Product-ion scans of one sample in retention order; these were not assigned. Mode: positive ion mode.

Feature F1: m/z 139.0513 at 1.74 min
strong (>30%): 139.050
medium (5-30%): 79.021 100.996 113.036 126.043
weak (<5%): 104.030 114.966 115.970 122.033 126.019

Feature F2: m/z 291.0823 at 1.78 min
strong (>30%): 289.089 291.079
medium (5-30%): 83.050 114.057 115.005 175.119 203.061 226.028 231.081 233.067 239.082 247.040 271.104 280.025
weak (<5%): 133.016 169.101 195.050 207.054 211.931 221.070 266.096 272.112

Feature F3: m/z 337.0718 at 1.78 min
strong (>30%): 291.075
medium (5-30%): 88.108 124.986 133.014 135.119 159.028 163.029 177.041 189.043 203.051 207.054 208.097 221.071 233.066 247.079 251.080 265.095 292.078 292.961 293.062 332.100 335.125

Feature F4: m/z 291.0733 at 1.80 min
strong (>30%): 177.042 289.086 291.075
medium (5-30%): 133.021 133.971 139.973 151.105 159.033 179.970 195.054 207.052 209.129 211.019 221.072 239.028 239.075 256.046 265.089 273.116 280.920 287.267 289.158

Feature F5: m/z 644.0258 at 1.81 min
strong (>30%): 644.016
medium (5-30%): 248.979 261.123 279.048 314.079 353.025 359.040 381.056 393.968 398.998 407.105 477.976 528.399 551.296 554.991 569.150 585.173 599.164 600.016 615.998 618.961 641.015

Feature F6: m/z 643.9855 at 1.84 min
strong (>30%): 213.911 226.935 230.055 245.930 284.831 285.000 324.840 331.236 333.893 356.954 407.175 416.304 423.877 438.987 457.182 463.040 509.787 513.387 515.066 637.992 640.994 641.066

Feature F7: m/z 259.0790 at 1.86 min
strong (>30%): 91.054 114.085 144.008 144.980 149.100 184.998 186.091 198.945 211.085 217.960 242.046 254.924 259.079
medium (5-30%): 240.940

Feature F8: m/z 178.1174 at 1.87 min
strong (>30%): 82.982 86.954 119.051 128.038 130.992 131.072 131.973 150.013 154.078 157.099 167.022

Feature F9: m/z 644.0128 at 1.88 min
strong (>30%): 644.014
medium (5-30%): 284.028 291.925 383.023 409.032 439.487 442.784 454.510 455.986 502.095 504.013 515.481 526.460 559.195 566.558 604.523 610.581 619.214 641.516 642.204
weak (<5%): 458.829 477.156

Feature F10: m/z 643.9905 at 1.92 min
strong (>30%): 271.094 287.743 294.890 310.037 316.891 319.035 319.149 384.771 387.857 423.901 462.238 476.196 497.996 502.965 512.072 519.082 558.134 575.075 575.712 602.039 606.563 641.006

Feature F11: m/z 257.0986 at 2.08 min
strong (>30%): 257.097
medium (5-30%): 81.067 116.069 121.062 136.078 171.008 190.090 197.075 200.006 221.002 223.025 235.060 239.153 247.000 252.945 255.059
weak (<5%): 123.081 168.997 177.108 228.929 238.100 241.157

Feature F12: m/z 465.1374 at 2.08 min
strong (>30%): 465.138
medium (5-30%): 119.082 140.066 167.005 196.061 200.094 220.086 222.078 225.090 239.085 274.093 275.045 284.882 301.072 303.029 308.115 325.118 359.243 364.011 392.920 446.089 450.189

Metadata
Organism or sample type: Homo sapiens
MS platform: maXis
Study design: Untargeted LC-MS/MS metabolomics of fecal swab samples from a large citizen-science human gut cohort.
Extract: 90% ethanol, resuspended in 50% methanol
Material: feces
Study: AmericanGut3K dataset
MassIVE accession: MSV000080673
